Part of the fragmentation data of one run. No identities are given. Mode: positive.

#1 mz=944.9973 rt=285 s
134.991[56]
160.120[55]
187.129[67]
215.126[62]
245.070[88]
256.141[73]
282.139[69]
317.135[85]
340.160[73]
414.234[77]
510.692[85]
535.354[57]
540.130[87]
555.268[85]
632.786[96]
648.125[68]
661.329[68]
707.150[60]
728.936[63]
776.377[66]
777.851[100]
802.673[57]
818.679[65]
870.395[63]
909.173[58]
929.351[84]
943.351[61]
944.989[99]

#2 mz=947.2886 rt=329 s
48.987[13]
182.064[13]
231.096[17]
263.120[12]
283.236[14]
294.183[13]
309.184[12]
348.092[14]
349.195[14]
389.949[12]
407.244[12]
471.937[12]
551.270[12]
555.343[14]
568.106[13]
601.260[15]
676.584[12]
703.697[14]
725.821[13]
734.851[14]
742.919[16]
770.666[13]
825.356[13]
894.475[14]
916.446[13]
943.991[100]
944.071[18]
944.995[24]

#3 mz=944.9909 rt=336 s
98.897[39]
120.062[34]
138.034[31]
140.052[45]
200.132[30]
229.133[38]
230.103[39]
253.108[32]
257.122[29]
302.209[45]
304.092[30]
317.174[39]
337.182[47]
353.189[43]
369.081[34]
376.149[32]
409.192[32]
570.886[41]
654.934[30]
663.959[30]
703.048[44]
704.414[34]
736.960[33]
806.937[36]
859.765[30]
931.146[30]
942.896[41]
944.995[100]

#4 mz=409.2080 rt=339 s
116.036[8]
132.975[9]
135.012[10]
144.031[16]
157.086[7]
164.098[8]
165.092[9]
171.084[8]
172.028[100]
173.116[8]
176.879[10]
180.983[7]
182.106[18]
189.996[9]
190.040[88]
191.039[9]
192.202[8]
194.930[12]
195.079[9]
211.060[7]
220.908[8]
223.077[9]
243.904[9]
281.082[8]
287.130[14]
335.130[34]
336.160[16]
392.202[8]

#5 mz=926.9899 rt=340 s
120.069[10]
136.072[12]
197.126[11]
261.112[10]
281.139[10]
337.084[9]
394.212[9]
420.024[9]
422.145[11]
429.212[8]
431.197[17]
432.185[11]
454.240[10]
506.818[10]
519.426[9]
566.899[8]
671.387[10]
677.422[10]
691.385[10]
778.467[12]
834.993[12]
850.720[9]
861.489[10]
874.382[9]
921.683[9]
922.005[51]
923.015[100]
924.021[32]

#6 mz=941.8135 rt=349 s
119.143[76]
136.062[100]
158.007[57]
215.041[62]
217.099[59]
253.111[57]
254.112[59]
257.115[55]
294.231[54]
366.199[55]
386.201[53]
389.749[85]
419.251[63]
532.983[62]
548.096[59]
563.114[66]
597.799[53]
606.037[52]
616.293[57]
644.309[51]
673.846[66]
691.317[87]
746.022[69]
764.596[70]
768.995[75]
816.690[58]
834.367[64]
842.824[60]

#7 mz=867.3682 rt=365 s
84.066[7]
96.902[8]
120.067[7]
134.986[7]
166.077[7]
201.109[8]
212.095[7]
229.142[7]
243.278[8]
244.078[9]
254.956[7]
256.819[7]
270.109[8]
271.827[7]
304.980[6]
325.104[7]
360.183[6]
437.184[12]
442.267[7]
452.907[7]
453.162[100]
454.170[34]
455.158[10]
475.394[9]
479.173[8]
600.875[8]
611.289[8]
811.535[7]

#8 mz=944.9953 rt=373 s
132.973[49]
175.110[46]
185.049[75]
229.118[53]
290.939[57]
315.152[50]
320.283[62]
356.218[64]
392.292[78]
478.250[50]
488.250[100]
549.396[49]
559.279[90]
559.374[54]
619.273[48]
641.376[52]
642.898[63]
646.021[51]
700.426[48]
701.031[52]
779.011[55]
786.898[48]
877.000[51]
890.527[50]
938.190[52]
941.390[55]
942.195[47]
944.996[78]

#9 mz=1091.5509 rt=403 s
150.001[15]
176.018[16]
176.055[17]
187.132[16]
229.964[15]
334.167[16]
368.787[14]
423.188[15]
518.308[14]
524.291[19]
546.266[30]
553.284[14]
566.322[13]
568.259[100]
569.262[46]
569.329[17]
570.258[23]
570.351[14]
576.286[13]
584.297[13]
651.201[19]
731.219[12]
787.981[13]
878.455[16]
890.367[15]
917.085[14]
991.417[12]
1047.405[13]

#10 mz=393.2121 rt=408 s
120.064[12]
122.143[8]
128.033[10]
134.991[11]
144.029[11]
144.059[11]
149.009[34]
150.013[8]
167.010[9]
172.026[100]
173.033[27]
190.041[96]
191.040[26]
191.170[9]
193.041[10]
206.941[13]
277.130[9]
281.082[8]
297.167[10]
304.101[11]
306.269[10]
318.801[10]
319.136[27]
320.138[12]
322.061[9]
322.292[9]
338.147[7]
391.241[7]

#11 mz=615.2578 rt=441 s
89.072[9]
96.902[15]
132.943[13]
201.109[8]
201.174[8]
221.095[7]
230.109[9]
247.185[14]
257.167[8]
271.077[8]
291.217[9]
293.161[10]
301.136[17]
302.129[8]
335.214[7]
337.098[100]
337.168[8]
338.105[28]
338.169[10]
339.098[9]
341.306[12]
364.274[8]
436.936[8]
447.277[7]
467.251[14]
473.247[7]
484.974[8]
487.275[7]

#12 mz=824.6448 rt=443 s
57.089[10]
112.120[9]
124.981[11]
155.872[12]
184.061[100]
186.073[12]
188.953[10]
228.120[12]
235.011[10]
248.753[13]
310.907[9]
328.219[10]
371.156[9]
408.147[10]
420.191[9]
465.244[19]
480.762[10]
482.979[10]
526.282[16]
546.343[11]
555.024[10]
648.428[9]
653.541[11]
704.382[11]
783.427[9]
805.311[11]
822.011[10]
824.641[10]

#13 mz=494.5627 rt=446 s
46.002[8]
85.007[9]
95.067[10]
107.089[8]
132.973[8]
149.070[8]
168.022[9]
176.055[8]
181.017[10]
185.122[9]
206.064[10]
225.966[10]
238.108[7]
270.315[8]
288.898[8]
323.153[8]
337.109[8]
341.320[6]
355.321[7]
357.351[7]
358.228[6]
363.253[7]
367.940[10]
385.803[9]
422.018[10]
448.332[9]
489.453[8]
494.564[100]

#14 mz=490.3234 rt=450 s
49.909[8]
80.929[13]
120.951[9]
134.991[8]
135.060[12]
142.933[11]
145.986[8]
158.004[11]
161.007[9]
171.003[11]
232.980[8]
242.277[11]
280.882[14]
313.038[9]
315.272[12]
318.304[11]
336.004[13]
368.336[9]
388.937[8]
389.156[9]
402.281[9]
424.386[13]
426.305[10]
429.257[8]
447.278[100]
448.281[27]
487.362[9]
490.330[10]

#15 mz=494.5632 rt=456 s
104.096[17]
136.980[14]
154.995[11]
184.061[17]
193.094[11]
201.120[11]
233.083[15]
242.274[19]
268.296[11]
270.305[12]
271.280[11]
272.732[11]
281.836[8]
306.756[8]
309.059[10]
338.333[10]
355.306[9]
366.180[8]
402.943[8]
405.465[6]
410.424[10]
436.445[9]
480.209[19]
488.407[9]
492.250[6]
492.506[8]
492.536[12]
494.566[100]

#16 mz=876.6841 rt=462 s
133.073[11]
134.993[13]
184.061[100]
185.064[20]
186.073[12]
197.070[9]
213.101[11]
262.901[9]
285.200[10]
311.257[9]
313.274[11]
345.250[12]
368.180[11]
466.237[12]
473.290[10]
475.259[9]
505.266[11]
530.359[11]
532.364[10]
536.297[14]
590.429[11]
593.123[10]
597.439[9]
748.325[12]
817.594[10]
873.661[11]
874.666[15]
876.693[12]

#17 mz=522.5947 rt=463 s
91.032[11]
103.016[15]
104.088[20]
128.152[13]
140.055[12]
162.003[21]
164.918[12]
168.001[20]
176.055[16]
184.061[13]
186.067[16]
198.848[15]
240.921[13]
245.039[15]
270.273[22]
270.305[14]
272.017[18]
329.102[14]
330.055[11]
337.097[11]
339.215[18]
339.279[22]
340.289[14]
341.225[14]
369.937[11]
505.280[14]
520.533[12]
522.594[100]

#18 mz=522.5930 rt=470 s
121.080[8]
124.983[13]
134.988[8]
163.138[6]
164.915[6]
176.050[7]
184.058[16]
257.996[5]
274.093[6]
303.929[6]
313.063[8]
339.296[6]
340.277[7]
341.290[6]
351.081[7]
370.002[6]
372.127[5]
377.237[7]
385.346[6]
390.259[5]
421.039[5]
421.329[7]
434.400[6]
465.271[6]
485.310[6]
519.195[9]
520.573[10]
522.593[100]

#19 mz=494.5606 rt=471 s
80.927[8]
98.964[6]
102.929[7]
136.016[7]
137.078[6]
184.971[6]
210.766[6]
219.870[8]
226.244[6]
242.271[7]
260.024[6]
270.263[8]
294.312[5]
297.270[5]
306.756[5]
318.854[8]
320.323[11]
321.324[7]
321.725[6]
338.223[6]
338.335[15]
352.166[7]
436.242[6]
437.257[6]
474.336[5]
491.835[6]
492.328[7]
494.563[100]

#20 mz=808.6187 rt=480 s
98.090[10]
105.887[11]
109.088[11]
134.984[10]
146.030[15]
147.048[10]
184.062[100]
184.090[14]
207.982[23]
211.132[12]
215.041[12]
224.013[11]
225.993[14]
277.107[24]
337.258[13]
362.277[16]
363.294[15]
363.337[11]
431.020[10]
439.320[14]
443.116[14]
489.154[10]
602.812[11]
633.437[11]
751.587[11]
799.411[14]
804.596[11]
806.565[10]

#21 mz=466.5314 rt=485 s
85.077[6]
87.084[5]
107.028[10]
116.087[10]
119.067[7]
137.083[8]
154.992[8]
167.021[6]
189.073[7]
203.054[6]
214.252[9]
226.029[6]
238.133[6]
242.243[5]
242.268[6]
255.216[6]
270.306[8]
273.104[5]
284.251[6]
299.058[9]
300.091[8]
302.928[8]
312.325[6]
326.942[7]
415.316[7]
431.258[8]
464.256[6]
466.533[100]

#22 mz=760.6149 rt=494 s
109.090[16]
154.990[14]
176.047[14]
177.106[31]
184.064[100]
233.028[12]
303.139[15]
305.278[12]
314.189[14]
333.005[12]
339.276[17]
341.309[23]
359.011[16]
376.959[15]
419.238[15]
462.890[15]
464.029[18]
478.398[12]
489.348[15]
562.760[13]
577.555[16]
578.014[13]
617.587[13]
627.143[12]
639.479[14]
700.463[12]
758.565[13]
760.622[26]

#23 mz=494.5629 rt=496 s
84.925[2]
93.052[3]
124.981[2]
146.087[3]
157.096[3]
162.035[3]
176.058[3]
227.028[2]
237.137[2]
241.038[2]
242.273[3]
245.064[2]
250.953[2]
265.749[2]
270.307[2]
271.306[2]
283.316[2]
299.127[2]
308.378[2]
342.309[2]
350.188[2]
356.326[2]
373.882[2]
381.310[2]
395.405[3]
410.425[3]
491.496[2]
494.563[100]

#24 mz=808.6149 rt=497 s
85.919[7]
86.077[7]
98.086[8]
104.090[8]
107.929[7]
110.006[7]
126.893[8]
128.941[8]
133.074[10]
146.970[17]
184.061[100]
206.082[8]
207.989[21]
256.816[7]
318.876[7]
342.036[8]
363.284[7]
367.308[7]
389.301[19]
391.312[10]
446.339[10]
457.156[8]
462.151[7]
522.603[7]
605.552[9]
627.522[16]
629.540[8]
764.575[8]

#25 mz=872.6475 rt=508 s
86.072[8]
133.069[11]
135.109[10]
146.967[10]
158.104[12]
164.992[8]
167.041[12]
184.061[100]
194.109[8]
345.350[9]
349.206[9]
369.234[12]
459.326[8]
551.405[12]
560.226[11]
564.352[16]
565.346[9]
572.240[10]
638.701[9]
647.543[11]
667.591[13]
668.649[9]
671.639[14]
811.563[8]
813.572[23]
814.571[29]
869.469[10]
872.640[56]

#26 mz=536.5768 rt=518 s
104.091[17]
124.985[12]
134.993[13]
162.043[11]
177.059[12]
184.062[28]
210.948[15]
233.153[13]
250.113[13]
267.057[12]
271.304[10]
274.344[14]
281.288[18]
282.269[13]
283.266[11]
284.294[16]
284.328[12]
285.284[10]
293.849[11]
304.085[13]
349.209[11]
355.101[10]
363.155[11]
383.099[11]
506.434[13]
533.567[11]
534.560[11]
536.574[100]

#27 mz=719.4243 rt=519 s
83.039[9]
140.060[7]
173.119[7]
175.128[7]
184.064[24]
222.140[6]
224.004[7]
257.087[7]
291.133[8]
295.118[7]
323.079[7]
331.259[8]
343.122[7]
360.135[7]
365.196[8]
371.882[6]
386.303[8]
388.890[6]
408.385[7]
449.040[8]
460.879[6]
481.378[7]
520.270[7]
577.524[12]
591.005[6]
643.993[7]
659.293[9]
719.419[100]

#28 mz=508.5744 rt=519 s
85.010[13]
86.012[15]
105.089[15]
133.076[11]
162.892[12]
177.112[10]
185.872[11]
196.095[10]
197.067[11]
234.896[13]
250.220[10]
251.949[10]
256.248[11]
256.301[10]
258.939[14]
263.127[12]
275.168[13]
284.331[11]
332.324[12]
337.150[14]
337.354[15]
365.291[12]
381.140[14]
407.345[12]
426.207[12]
447.386[11]
506.492[13]
508.577[100]

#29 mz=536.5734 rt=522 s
148.019[9]
149.029[9]
184.063[8]
184.876[8]
196.014[11]
216.926[8]
228.078[10]
233.074[9]
250.899[9]
254.236[9]
269.290[9]
276.029[9]
281.293[8]
282.273[10]
283.273[11]
284.290[20]
294.115[9]
312.321[11]
337.153[8]
372.089[8]
374.274[8]
413.212[8]
422.423[11]
495.519[9]
522.562[9]
534.419[8]
535.014[8]
536.574[100]

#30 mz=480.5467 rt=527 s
111.064[9]
132.080[10]
134.002[6]
134.991[10]
168.042[9]
181.148[8]
230.034[9]
233.071[5]
240.270[11]
242.273[7]
242.835[7]
247.244[9]
252.044[7]
254.740[6]
256.077[6]
303.894[7]
315.919[7]
317.188[9]
335.251[10]
336.143[8]
337.107[6]
339.292[20]
362.197[8]
369.180[10]
452.222[7]
478.333[5]
478.533[7]
480.546[100]

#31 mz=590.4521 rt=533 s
86.079[11]
104.091[100]
105.091[8]
124.983[8]
137.117[9]
181.017[6]
184.063[52]
185.068[7]
240.091[7]
255.149[7]
263.127[7]
285.056[7]
285.106[6]
306.764[9]
316.184[7]
319.277[10]
360.436[7]
362.818[8]
365.181[9]
405.946[6]
413.244[6]
415.336[7]
531.324[7]
553.340[7]
576.257[9]
587.543[22]
588.430[8]
590.453[29]

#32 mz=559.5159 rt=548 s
95.040[9]
129.036[9]
167.088[11]
198.020[9]
203.127[8]
211.049[11]
212.182[9]
219.077[11]
226.077[10]
259.025[8]
259.112[7]
296.191[12]
309.192[6]
318.315[10]
346.104[8]
346.196[7]
346.355[9]
454.118[11]
456.272[6]
457.122[7]
485.210[6]
499.319[7]
528.189[8]
553.429[8]
557.247[8]
557.345[9]
557.430[6]
559.515[100]

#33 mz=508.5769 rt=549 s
123.065[5]
140.090[4]
184.938[4]
194.009[5]
200.191[4]
206.184[5]
232.103[5]
236.232[6]
256.253[6]
256.290[6]
257.260[5]
261.118[4]
267.176[5]
277.093[5]
282.316[4]
284.287[8]
290.858[4]
321.102[5]
322.114[4]
337.095[4]
358.103[4]
369.169[4]
381.322[4]
465.541[5]
491.531[4]
500.923[4]
506.218[4]
508.576[100]

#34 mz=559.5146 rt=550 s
82.921[8]
94.075[9]
119.069[9]
134.006[13]
137.080[7]
137.115[8]
139.075[7]
155.128[8]
213.194[10]
215.091[8]
222.990[8]
224.069[9]
239.088[9]
257.259[8]
267.284[11]
295.258[8]
317.234[11]
329.268[7]
348.838[10]
357.051[10]
374.893[7]
381.298[8]
383.316[7]
409.208[8]
413.276[8]
458.546[7]
470.573[9]
559.516[100]

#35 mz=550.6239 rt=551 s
107.065[14]
135.021[10]
164.918[14]
193.005[13]
194.070[10]
202.120[12]
233.040[12]
239.143[14]
249.226[10]
255.149[12]
268.256[10]
271.309[12]
282.283[13]
297.253[14]
321.194[11]
355.059[17]
381.297[18]
385.174[11]
421.169[12]
427.303[10]
429.253[14]
435.254[10]
492.324[12]
497.858[10]
522.757[11]
547.598[14]
548.601[11]
550.623[100]

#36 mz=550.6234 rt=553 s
107.067[18]
111.024[16]
125.014[14]
150.997[14]
157.006[15]
162.033[19]
169.072[14]
173.100[18]
178.881[14]
225.115[16]
237.229[15]
249.214[14]
270.309[18]
289.950[13]
293.223[17]
295.272[15]
307.143[14]
313.992[14]
376.390[32]
377.386[22]
394.406[15]
395.397[14]
466.121[14]
494.571[14]
532.410[15]
544.278[15]
548.390[17]
550.625[100]

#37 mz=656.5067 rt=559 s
90.964[9]
95.063[8]
107.067[9]
116.090[9]
117.062[10]
125.081[9]
151.059[10]
179.057[18]
184.061[11]
185.068[10]
197.067[16]
207.052[19]
225.067[100]
226.067[10]
248.064[9]
264.939[8]
272.247[9]
297.246[8]
311.289[8]
314.764[10]
355.222[9]
467.268[9]
467.328[10]
500.004[8]
541.180[10]
558.571[9]
653.535[9]
654.548[9]

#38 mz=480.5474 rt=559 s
81.053[8]
95.069[7]
142.928[8]
168.030[10]
177.107[7]
226.244[5]
228.230[7]
229.229[6]
233.013[5]
239.131[7]
242.274[5]
252.865[6]
265.088[10]
266.251[7]
274.970[6]
276.220[6]
302.281[5]
326.331[5]
337.117[9]
345.014[7]
376.111[6]
384.730[6]
386.702[6]
412.335[9]
424.731[9]
437.356[6]
477.360[6]
480.548[100]

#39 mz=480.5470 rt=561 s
107.065[6]
115.064[6]
166.887[5]
176.053[5]
181.058[6]
184.876[10]
195.135[5]
204.959[6]
213.226[5]
228.222[6]
228.258[13]
229.244[8]
239.141[6]
242.269[10]
245.263[5]
256.291[6]
269.137[8]
287.113[8]
299.052[5]
299.114[7]
305.098[7]
330.127[5]
337.090[5]
337.194[7]
338.096[6]
434.252[5]
478.529[5]
480.547[100]

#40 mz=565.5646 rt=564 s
89.042[12]
101.969[16]
111.028[17]
123.101[14]
171.996[13]
176.057[19]
184.876[14]
196.858[13]
234.013[15]
245.189[13]
253.238[13]
269.855[14]
281.286[31]
282.271[60]
283.279[53]
283.303[22]
309.324[23]
310.304[100]
310.350[14]
327.336[13]
328.342[12]
335.939[12]
373.206[12]
412.315[13]
441.222[15]
506.519[13]
548.562[16]
563.548[13]

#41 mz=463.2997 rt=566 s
85.083[51]
141.042[100]
165.079[50]
166.084[41]
171.139[68]
184.152[44]
184.880[55]
214.244[68]
228.219[44]
230.178[56]
242.272[64]
242.840[50]
254.045[46]
261.179[46]
270.305[50]
282.881[41]
286.985[44]
287.224[42]
290.207[43]
310.301[51]
314.341[46]
337.190[50]
342.253[45]
351.173[63]
358.145[41]
405.233[44]
425.948[42]
454.812[46]

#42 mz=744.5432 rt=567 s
86.080[8]
98.972[10]
104.096[9]
127.061[8]
153.117[8]
157.108[10]
177.104[8]
184.062[100]
184.095[8]
219.204[10]
241.059[10]
251.074[8]
259.153[10]
269.095[19]
308.139[8]
308.283[8]
309.161[10]
327.089[9]
339.358[11]
340.283[8]
371.245[8]
400.233[9]
515.370[8]
576.528[8]
605.541[14]
742.517[11]
742.583[13]
744.543[18]

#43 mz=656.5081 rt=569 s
70.914[10]
113.114[10]
116.047[8]
121.992[9]
133.048[7]
161.103[8]
173.142[8]
179.060[8]
197.065[8]
207.052[24]
221.130[13]
225.066[100]
225.148[8]
226.070[16]
231.187[7]
238.014[8]
238.060[7]
243.079[17]
244.081[9]
279.079[9]
297.287[8]
298.093[10]
335.243[8]
357.209[8]
439.358[8]
637.481[10]
653.544[8]
654.559[7]

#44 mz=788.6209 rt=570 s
118.071[5]
124.985[13]
147.101[5]
184.062[100]
185.069[6]
186.064[6]
194.994[7]
227.193[14]
236.091[6]
247.232[6]
279.081[10]
289.957[5]
319.249[5]
355.059[5]
409.390[5]
428.245[5]
453.343[6]
480.366[5]
504.347[5]
603.531[8]
605.550[60]
606.542[10]
607.549[7]
644.542[7]
709.383[8]
749.610[6]
786.560[8]
788.619[9]

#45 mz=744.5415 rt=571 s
86.074[13]
87.023[11]
135.063[9]
141.075[9]
164.158[10]
167.039[11]
174.989[8]
184.062[100]
185.066[16]
190.009[16]
198.860[9]
208.099[8]
210.094[12]
234.077[10]
251.084[12]
252.101[8]
282.080[9]
307.182[10]
308.301[8]
310.291[9]
339.282[8]
348.995[9]
385.261[9]
413.260[9]
460.917[8]
553.373[8]
605.546[8]
663.514[9]

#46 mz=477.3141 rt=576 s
90.050[21]
93.052[23]
151.065[19]
153.041[28]
154.041[17]
184.063[30]
200.183[22]
200.853[19]
207.119[19]
210.137[19]
228.219[20]
242.274[20]
253.057[24]
255.273[24]
284.284[48]
299.161[19]
302.095[19]
311.283[33]
348.178[18]
356.007[18]
357.975[17]
365.183[50]
367.204[18]
411.762[20]
451.216[19]
461.958[18]
475.309[20]
477.317[100]

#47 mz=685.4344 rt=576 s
153.050[6]
167.041[5]
180.062[5]
212.249[5]
221.035[7]
223.050[6]
227.031[6]
227.184[5]
229.055[7]
241.062[11]
241.204[5]
242.070[6]
262.244[5]
287.167[7]
317.209[7]
355.066[5]
355.202[5]
495.567[6]
496.282[6]
535.064[6]
551.377[5]
552.332[11]
553.330[8]
554.355[6]
586.427[5]
609.359[5]
611.314[7]
685.432[100]

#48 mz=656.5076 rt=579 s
113.983[5]
118.112[4]
135.070[4]
145.053[4]
154.968[4]
161.046[13]
178.042[4]
179.058[14]
189.040[8]
195.096[4]
197.072[6]
198.074[6]
199.088[4]
207.055[30]
208.061[6]
225.067[100]
226.070[23]
243.078[19]
247.051[5]
251.148[4]
264.112[10]
311.288[4]
355.205[5]
356.202[4]
467.335[4]
471.364[4]
544.373[4]
601.467[4]

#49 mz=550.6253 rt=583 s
95.065[5]
97.084[5]
119.069[6]
177.102[6]
190.111[6]
198.216[4]
205.123[6]
213.084[4]
235.185[4]
236.137[6]
236.159[5]
263.185[7]
270.119[4]
270.306[7]
284.999[5]
298.342[9]
299.052[5]
312.146[6]
320.148[4]
357.138[5]
377.392[5]
463.220[4]
464.513[6]
493.411[5]
508.540[5]
548.386[4]
548.609[4]
550.627[100]

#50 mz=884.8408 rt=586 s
139.024[8]
184.059[9]
189.079[8]
197.062[7]
225.126[7]
233.013[7]
235.086[11]
262.070[7]
307.074[26]
308.095[7]
325.087[18]
345.161[6]
371.767[6]
381.145[12]
382.141[11]
399.154[6]
493.283[7]
494.563[100]
495.565[47]
496.568[9]
603.528[7]
605.547[13]
606.553[7]
620.723[7]
814.931[7]
823.636[8]
881.633[9]
882.587[16]

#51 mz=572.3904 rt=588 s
123.065[11]
124.994[13]
149.047[12]
174.083[10]
175.115[12]
178.122[11]
202.114[11]
203.116[11]
231.049[11]
232.079[13]
248.121[27]
249.122[11]
266.130[34]
266.177[11]
267.135[11]
271.274[12]
275.151[11]
283.256[11]
301.152[11]
318.170[15]
348.137[11]
400.240[20]
402.237[10]
431.220[13]
460.262[36]
461.267[24]
512.371[38]
572.392[100]

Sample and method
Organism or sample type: Homo sapiens
Instrument: maXis
Preparation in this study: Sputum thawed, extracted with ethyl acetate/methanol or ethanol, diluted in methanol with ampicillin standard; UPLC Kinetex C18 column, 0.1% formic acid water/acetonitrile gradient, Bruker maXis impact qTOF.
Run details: method: C18 reversed-phase, positive ESI, maXis qTOF; material: sputum
Title: Cross Sectional CF Sputum Samples
Tags: cystic fibrosis, sputum
